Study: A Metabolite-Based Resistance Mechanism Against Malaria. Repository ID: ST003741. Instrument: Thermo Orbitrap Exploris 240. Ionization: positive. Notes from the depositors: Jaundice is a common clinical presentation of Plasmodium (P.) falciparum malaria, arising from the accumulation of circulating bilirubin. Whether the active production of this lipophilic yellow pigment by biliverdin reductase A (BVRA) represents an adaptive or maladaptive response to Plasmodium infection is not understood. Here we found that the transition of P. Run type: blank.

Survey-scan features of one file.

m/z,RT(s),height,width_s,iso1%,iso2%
234.9614,615,2.1e4,8,-,-
154.0205,615,1.4e4,6,-,-
74.1048,615,1.1e4,9,-,-
524.3595,615,9.8e3,6,-,-
233.9636,616,1.7e4,7,-,-
215.9908,616,1.6e4,8,-,-
513.4180,616,1.1e4,45,-,-
211.9817,617,1.4e4,6,-,-
84.0635,617,1.2e4,86,-,-
169.9944,617,1.1e4,6,-,-
126.9893,617,9.8e3,11,-,-
144.1016,618,1.1e4,17,-,-
146.1536,618,1.0e4,18,-,-
409.3708,619,1.5e4,140,-,-
305.9119,619,1.3e4,59,-,-
212.2117,621,2.0e4,170,-,-
157.1696,622,1.2e4,25,-,-
334.2218,622,1.2e4,69,-,-
337.3134,622,1.2e4,31,-,-
332.2061,622,1.1e4,30,-,-
226.1797,623,1.3e4,19,-,-
288.1800,623,1.2e4,120,-,-
276.1952,624,1.3e4,33,-,-
296.8652,624,1.2e4,34,-,-
101.1152,624,1.2e4,188,-,-
341.9037,624,1.1e4,39,-,-
163.1226,626,1.2e4,136,-,-
382.2792,626,1.1e4,46,-,-
100.9667,626,1.1e4,28,-,-
218.9778,626,1.1e4,62,-,-
480.3337,626,1.1e4,7,-,-
284.9100,626,1.0e4,6,-,-
280.2629,626,1.0e4,9,-,-
139.0863,626,9.7e3,15,-,-
354.2479,626,1.3e4,68,-,-
375.8792,626,9.8e3,9,-,-
285.2096,627,1.5e4,201,-,-
608.3835,627,1.1e4,35,-,-
400.3049,628,1.7e4,422,-,-
168.1572,628,1.2e4,43,-,-
313.8371,629,1.3e4,37,-,-
254.2666,629,1.0e4,8,-,-
268.1749,629,9.8e3,13,-,-
195.1543,630,1.2e4,7,-,-
158.1172,630,1.2e4,18,-,-
191.1538,630,1.0e4,6,-,-
385.2982,630,1.0e4,6,-,-
370.2790,630,9.8e3,20,-,-
237.1692,631,1.6e4,365,-,-
278.8925,631,1.1e4,10,-,-
183.0197,632,1.2e4,47,-,-
216.2066,632,1.2e4,28,-,-
296.2576,632,1.0e4,17,-,-
267.1797,632,1.0e4,19,-,-
242.9249,634,1.3e4,33,-,-
571.4598,634,1.0e4,11,-,-
211.9459,634,1.0e4,12,-,-
227.1274,635,1.2e4,21,-,-
253.1641,635,1.0e4,41,-,-
318.1905,635,1.0e4,16,-,-
360.2373,635,9.7e3,24,-,-
162.9066,635,9.7e3,9,-,-
153.1383,636,1.0e4,29,-,-
370.2945,636,9.8e3,18,-,-
708.5099,637,4.2e4,259,-,-
448.3623,637,1.4e4,263,-,-
296.2062,637,1.1e4,13,-,-
455.8226,637,1.0e4,15,-,-
306.8942,638,1.7e4,84,-,-
167.0810,638,1.1e4,16,-,-
332.2062,638,9.5e3,6,-,-
181.1695,638,1.0e4,31,-,-
270.1907,639,9.9e3,11,-,-
171.1852,640,1.1e4,38,-,-
127.1227,640,1.1e4,46,-,-
227.1750,641,1.2e4,31,-,-
365.3449,641,9.9e3,7,-,-
304.8953,642,1.3e4,31,-,-
658.5084,643,1.2e4,52,-,-
186.1485,643,1.1e4,12,-,-
342.2115,643,9.5e3,14,-,-
304.1750,644,1.1e4,18,-,-
178.1587,644,1.1e4,11,-,-
173.1169,644,1.0e4,53,-,-
546.3733,644,9.8e3,7,-,-
96.0805,645,1.2e4,79,-,-
293.8846,645,1.1e4,27,-,-
314.2684,645,1.1e4,32,-,-
480.3340,645,1.0e4,18,-,-
388.8329,645,9.7e3,18,-,-
163.9646,646,1.2e4,136,-,-
129.1384,646,1.1e4,7,-,-
384.3101,646,1.0e4,65,-,-
497.4234,646,1.0e4,19,-,-
132.0653,647,1.2e4,54,-,-
230.1746,648,1.1e4,9,-,-
218.9742,649,1.8e4,79,-,-
332.8793,649,1.2e4,52,-,-
276.1952,649,1.1e4,45,-,-
286.2371,649,1.0e4,9,-,-
139.0863,650,1.0e4,14,-,-
187.1073,650,9.7e3,25,-,-
164.9201,651,1.6e4,66,-,-
274.1414,651,1.5e4,213,-,-
330.2269,651,1.0e4,137,-,-
332.3431,651,1.3e4,26,-,-
277.9735,651,1.3e4,36,-,-
290.1956,653,1.1e4,85,-,-
181.1696,653,9.9e3,24,-,-
137.1071,653,9.6e3,9,-,-
258.9289,654,1.8e4,53,-,-
328.2322,655,2.2e4,150,-,-
245.1137,655,1.1e4,20,-,-
337.3136,655,1.0e4,31,-,-
245.9351,655,9.5e3,8,-,-
186.1961,657,1.4e4,29,-,-
608.3841,657,1.0e4,8,-,-
571.4598,657,9.8e3,14,-,-
197.0407,658,4.3e4,6,-,-
219.0227,658,1.8e4,6,-,-
163.9646,658,1.3e4,195,-,-
298.9658,658,1.2e4,5,-,-
253.1642,658,1.1e4,14,-,-
88.0576,658,1.1e4,7,-,-
238.9425,658,1.0e4,20,-,-
135.0664,659,3.2e4,6,-,-
251.0209,659,2.7e4,9,-,-
273.0029,659,2.1e4,7,-,-
232.0503,659,2.0e4,6,-,-
250.0231,659,1.6e4,6,-,-
299.9635,659,1.6e4,9,-,-
255.0021,659,1.3e4,6,-,-
227.1274,659,1.1e4,62,-,-
352.3051,659,1.1e4,26,-,-
213.0147,659,1.0e4,6,-,-
152.0736,660,2.4e4,7,-,-
259.0112,660,1.3e4,7,-,-
345.2306,660,1.1e4,76,-,-
146.1173,660,1.1e4,35,-,-
426.3053,661,1.3e4,257,-,-
142.0972,661,1.3e4,35,-,-
346.2217,661,1.2e4,143,-,-
91.0525,661,1.1e4,7,-,-
332.2062,661,1.0e4,21,-,-
237.9449,662,2.6e4,61,-,-
142.9383,662,1.9e4,47,-,-
236.9470,662,1.7e4,54,-,-
161.1645,662,1.5e4,91,-,-
358.2064,662,1.3e4,88,-,-
254.8808,662,1.1e4,35,-,-
382.2792,662,1.1e4,78,-,-
73.0840,662,1.1e4,17,-,-
370.2792,663,1.3e4,24,-,-
177.1132,663,1.2e4,78,-,-
214.1798,663,1.0e4,6,-,-
158.1172,663,1.3e4,130,-,-
156.1128,663,1.1e4,6,-,-
327.0076,664,1.0e4,11,-,-
100.9667,664,1.0e4,21,-,-
200.1641,664,9.8e3,26,-,-
332.8728,664,9.8e3,14,-,-
173.1069,665,1.2e4,124,-,-
127.1227,665,1.1e4,29,-,-
183.0197,665,1.0e4,61,-,-
513.4181,666,1.4e4,45,-,-
365.3448,666,1.1e4,42,-,-
294.1905,666,1.0e4,8,-,-
308.2789,666,1.0e4,16,-,-
241.1834,667,1.3e4,362,-,-
192.1379,667,9.8e3,9,-,-
318.2269,668,1.4e4,99,-,-
259.9268,668,1.3e4,46,-,-
157.1696,668,1.2e4,122,-,-
330.2633,668,1.0e4,10,-,-
185.1280,669,1.4e4,199,-,-
144.1016,669,1.2e4,54,-,-
180.8941,670,1.5e4,55,-,-
142.1223,671,1.1e4,96,-,-
286.8876,671,1.1e4,13,-,-
139.0863,672,1.1e4,12,-,-
137.1070,672,1.1e4,15,-,-
270.1906,672,1.0e4,23,-,-
184.1441,672,9.6e3,18,-,-
367.2682,674,1.2e4,41,-,-
304.8953,674,1.1e4,57,-,-
91.0525,674,1.1e4,8,-,-
502.3468,674,1.0e4,10,-,-
186.1120,675,1.1e4,29,-,-
494.8105,675,9.6e3,45,-,-
216.2065,676,1.4e4,29,-,-
332.3177,676,1.1e4,55,-,-
207.1587,676,1.0e4,53,-,-
343.3311,678,1.5e4,376,-,-
214.1797,678,9.6e3,23,-,-
139.0498,679,1.8e4,28,-,-
658.5084,679,1.1e4,33,-,-
608.3837,680,1.0e4,7,-,-
137.1070,680,9.9e3,6,-,-
126.9893,681,9.6e3,9,-,-
363.3097,682,1.0e4,18,-,-
280.0961,682,9.8e3,13,-,-
425.2865,683,1.0e4,13,-,-
235.1535,683,9.6e3,13,-,-
308.0904,684,4.4e4,12,-,-
464.3572,684,1.0e4,69,-,-
101.0594,684,9.6e3,18,-,-
114.1274,685,1.6e4,333,-,-
97.0394,685,1.0e4,34,-,-
282.9043,685,1.0e4,4,-,-
332.3429,685,9.8e3,8,-,-
199.9986,685,1.3e4,68,-,-
155.1063,685,1.2e4,29,-,-
616.1752,686,1.3e4,125,-,-
146.1537,686,9.7e3,17,-,-
195.1851,687,1.4e4,152,-,-
227.1749,687,9.9e3,8,-,-
167.0811,688,1.1e4,21,-,-
153.1383,688,1.1e4,44,-,-
502.3469,688,9.7e3,7,-,-
370.2791,689,1.3e4,89,-,-
106.0860,690,1.1e4,122,-,-
293.8845,690,1.0e4,51,-,-
312.2374,691,1.2e4,120,-,-
348.2373,691,1.0e4,15,-,-
127.1227,691,1.0e4,6,-,-
187.1073,691,1.0e4,17,-,-
709.5133,692,2.1e4,175,-,-
226.9510,692,1.1e4,67,-,-
304.1749,692,1.1e4,47,-,-
377.8061,692,9.6e3,19,-,-
215.9828,693,1.1e4,44,-,-
186.1961,693,9.9e3,15,-,-
171.0074,694,1.1e4,14,-,-
331.1175,694,1.1e4,18,-,-
207.1586,694,1.0e4,15,-,-
199.9876,694,1.0e4,17,-,-
177.9513,695,1.3e4,132,-,-
296.2578,695,1.2e4,97,-,-
227.1221,695,1.1e4,15,-,-
332.8726,696,1.2e4,33,-,-
368.8644,697,1.4e4,84,-,-
332.8794,697,1.2e4,51,-,-
212.1641,697,1.0e4,22,-,-
480.3340,697,1.0e4,18,-,-
325.2479,697,9.5e3,24,-,-
89.0788,698,1.4e4,364,-,-
352.3050,698,9.6e3,10,-,-
252.1882,699,1.4e4,164,-,-
181.1695,699,1.0e4,29,-,-
202.2273,700,3.2e4,63,-,-
301.8749,701,1.7e4,44,-,-
214.1797,701,9.8e3,8,-,-
268.1750,702,9.9e3,6,-,-
144.0652,703,1.0e4,49,-,-
686.1991,704,1.2e4,17,-,-
354.2479,704,1.2e4,48,-,-
284.1699,704,1.0e4,40,-,-
186.1960,704,1.0e4,12,-,-
218.9778,705,1.1e4,34,-,-
183.9445,705,1.1e4,20,-,-
76.0940,705,9.8e3,22,-,-
254.8807,705,9.5e3,14,-,-
183.1681,706,1.0e4,24,-,-
72.0442,706,1.0e4,85,-,-
513.4182,706,1.0e4,21,-,-
351.8432,707,1.2e4,38,-,-
322.8680,707,1.2e4,44,-,-
384.3101,707,1.1e4,66,-,-
139.0863,708,1.1e4,12,-,-
332.3434,708,9.6e3,38,-,-
139.0498,710,1.8e4,109,-,-
252.1437,710,1.0e4,5,-,-
253.1640,710,1.0e4,30,-,-
198.1484,711,1.3e4,70,-,-
182.0218,712,2.9e4,11,-,-
236.0018,712,1.3e4,5,-,-
100.9667,712,1.1e4,50,-,-
142.0972,712,1.0e4,35,-,-
270.1906,712,1.0e4,14,-,-
73.0840,712,9.6e3,29,-,-
261.9649,713,1.1e4,6,-,-
262.9627,714,1.4e4,6,-,-
177.1130,714,1.2e4,20,-,-
243.9921,714,1.1e4,6,-,-
94.0618,714,1.1e4,19,-,-
103.1308,714,1.0e4,6,-,-
193.1542,714,1.0e4,19,-,-
352.3050,714,9.7e3,15,-,-
151.9494,714,9.7e3,7,-,-
124.0584,714,9.7e3,18,-,-
158.9612,716,1.2e4,48,-,-
268.1749,717,1.0e4,21,-,-
316.2112,718,1.3e4,133,-,-
304.1749,718,1.1e4,8,-,-
127.1227,719,1.0e4,20,-,-
312.2374,719,1.1e4,4,-,-
202.9150,719,1.0e4,5,-,-
199.9986,719,9.7e3,5,-,-
300.2526,719,9.7e3,14,-,-
212.1640,720,1.2e4,25,-,-
290.1956,721,1.2e4,72,-,-
363.3098,721,9.7e3,22,-,-
282.2211,721,9.6e3,16,-,-
276.1952,722,1.4e4,60,-,-
124.0754,722,1.2e4,203,-,-
342.2116,722,1.1e4,16,-,-
84.0635,722,1.1e4,90,-,-
325.2478,722,9.5e3,12,-,-
172.1692,723,1.2e4,199,-,-
368.8644,724,1.2e4,66,-,-
112.0503,724,9.7e3,32,-,-
146.1649,725,2.5e4,15,-,-
261.0133,725,2.0e4,10,-,-
286.0033,725,1.9e4,8,-,-
184.1440,725,1.2e4,77,-,-
174.1121,725,1.0e4,13,-,-
282.9044,725,9.6e3,12,-,-
265.0194,726,6.2e4,9,-,-
184.0784,726,4.0e4,8,-,-
206.0603,726,4.0e4,8,-,-
99.0550,726,2.6e4,683,-,-
324.2374,726,1.3e4,82,-,-
524.3600,726,1.0e4,9,-,-
264.0216,727,6.4e4,10,-,-
266.0170,727,3.0e4,8,-,-
287.0011,727,2.3e4,8,-,-
352.2322,727,1.5e4,305,-,-
227.1750,727,1.1e4,36,-,-
161.0932,728,2.8e4,9,-,-
246.0488,728,2.8e4,9,-,-
268.0307,728,1.8e4,7,-,-
163.0935,728,1.5e4,10,-,-
214.1797,728,1.1e4,31,-,-
222.0342,728,1.1e4,8,-,-
210.1121,729,3.4e4,236,-,-
288.1800,729,1.2e4,27,-,-
254.9906,729,1.1e4,8,-,-
230.1746,729,1.0e4,24,-,-
608.3838,729,9.8e3,24,-,-
360.2373,729,9.5e3,6,-,-
312.2374,730,1.0e4,20,-,-
172.1060,730,1.0e4,61,-,-
686.1998,730,9.8e3,7,-,-
384.3101,731,1.1e4,94,-,-
365.3447,731,9.6e3,34,-,-
207.1586,732,1.1e4,6,-,-
186.1121,732,1.1e4,49,-,-
557.4442,732,9.6e3,8,-,-
367.2683,733,1.1e4,6,-,-
314.2683,734,1.1e4,43,-,-
363.3097,735,1.2e4,15,-,-
156.1128,735,1.2e4,95,-,-
202.9983,736,1.4e4,91,-,-
185.9775,736,1.2e4,16,-,-
72.0442,737,1.4e4,64,-,-
394.3418,737,1.3e4,33,-,-
177.1132,737,1.1e4,8,-,-
300.8771,738,1.2e4,25,-,-
280.2112,738,1.0e4,16,-,-
663.4520,739,1.3e4,53,-,-
381.3396,739,1.2e4,82,-,-
346.2217,739,1.1e4,18,-,-
183.0198,739,1.0e4,17,-,-
226.1797,740,1.5e4,61,-,-
245.1136,740,1.2e4,5,-,-
337.3135,740,9.5e3,62,-,-
74.0987,741,1.8e4,9,-,-
571.4601,741,1.1e4,11,-,-
267.1797,741,9.7e3,29,-,-
297.8632,742,1.1e4,17,-,-
195.1851,742,1.1e4,61,-,-
409.3710,742,1.1e4,27,-,-
334.2217,743,1.3e4,127,-,-
644.4928,743,1.1e4,39,-,-
332.3174,743,1.1e4,28,-,-
202.9982,743,1.1e4,11,-,-
345.2306,743,1.0e4,77,-,-
227.1273,745,1.3e4,50,-,-
268.1750,745,9.7e3,25,-,-
199.9877,745,9.5e3,10,-,-
73.0840,746,1.1e4,9,-,-
352.3051,746,9.5e3,9,-,-
62.0599,747,1.2e4,65,-,-
198.1484,747,1.2e4,55,-,-
350.8453,750,1.1e4,32,-,-
215.9828,750,1.1e4,16,-,-
144.0652,750,1.1e4,23,-,-
266.9375,750,1.1e4,16,-,-
280.0961,751,9.9e3,6,-,-
304.8953,752,1.2e4,56,-,-
200.1641,752,9.6e3,11,-,-
184.1328,752,9.6e3,10,-,-
760.2184,752,1.2e4,206,-,-
84.0635,752,1.1e4,56,-,-
296.2577,752,1.0e4,59,-,-
571.4595,753,1.0e4,16,-,-
464.3571,754,1.0e4,8,-,-
332.3173,755,1.0e4,5,-,-
163.1226,756,1.2e4,93,-,-
352.3050,756,1.1e4,31,-,-
